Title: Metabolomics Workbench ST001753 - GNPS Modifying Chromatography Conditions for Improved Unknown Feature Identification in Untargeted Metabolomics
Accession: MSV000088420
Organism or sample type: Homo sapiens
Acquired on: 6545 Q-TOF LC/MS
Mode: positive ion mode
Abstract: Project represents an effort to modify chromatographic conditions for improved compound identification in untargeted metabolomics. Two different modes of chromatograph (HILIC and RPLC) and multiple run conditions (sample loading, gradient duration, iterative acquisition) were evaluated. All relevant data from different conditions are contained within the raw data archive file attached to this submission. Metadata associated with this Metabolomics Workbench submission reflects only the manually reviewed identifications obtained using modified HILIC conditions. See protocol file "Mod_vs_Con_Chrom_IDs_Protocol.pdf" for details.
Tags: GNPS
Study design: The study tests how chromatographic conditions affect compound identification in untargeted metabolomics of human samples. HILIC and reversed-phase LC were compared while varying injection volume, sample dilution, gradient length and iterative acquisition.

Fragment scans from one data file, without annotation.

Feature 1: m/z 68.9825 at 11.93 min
+++, >30%: m/z 40.0456, 41.0227, 41.0386, 42.0347
++, 5-30%: m/z 40.9867
+, <5%: m/z 52.9399

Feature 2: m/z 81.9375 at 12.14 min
+++, >30%: m/z 41.0381, 54.9379, 55.9326, 67.0411, 81.9345
++, 5-30%: m/z 54.0336

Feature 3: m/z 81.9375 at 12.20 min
+++, >30%: m/z 55.0528, 65.0374, 79.0551
++, 5-30%: m/z 54.0339
+, <5%: m/z 55.0794, 65.0759

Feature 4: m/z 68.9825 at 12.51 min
+++, >30%: m/z 41.0025, 41.0388, 42.0345
++, 5-30%: m/z 41.0602

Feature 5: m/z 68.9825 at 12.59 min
+++, >30%: m/z 41.0399, 52.0175
++, 5-30%: m/z 40.9883, 41.0642, 50.9878, 51.1863, 55.9340, 65.9642, 68.9820

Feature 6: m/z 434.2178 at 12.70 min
+++, >30%: m/z 434.2158
++, 5-30%: m/z 258.1860
+, <5%: m/z 201.1263, 237.9910, 259.1847, 283.8076, 363.8004, 371.8523, 415.8526

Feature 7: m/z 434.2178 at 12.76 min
+++, >30%: m/z 434.2165
++, 5-30%: m/z 171.0195, 258.1804, 324.0766, 349.7935, 355.0734, 365.7411, 370.7958, 416.8120
+, <5%: m/z 287.8163, 302.0376, 317.9557

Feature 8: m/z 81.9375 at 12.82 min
+++, >30%: m/z 40.9888, 55.0553
++, 5-30%: m/z 54.0339

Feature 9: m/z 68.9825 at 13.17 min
+++, >30%: m/z 41.0389, 42.0349
++, 5-30%: m/z 40.9872, 42.4375

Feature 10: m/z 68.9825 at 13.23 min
+++, >30%: m/z 41.0384
++, 5-30%: m/z 42.0329, 52.9399
+, <5%: m/z 42.5076

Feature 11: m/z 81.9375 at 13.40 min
+++, >30%: m/z 53.9369, 54.0337

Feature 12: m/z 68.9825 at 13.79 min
+++, >30%: m/z 62.4839, 65.9653
++, 5-30%: m/z 49.9888
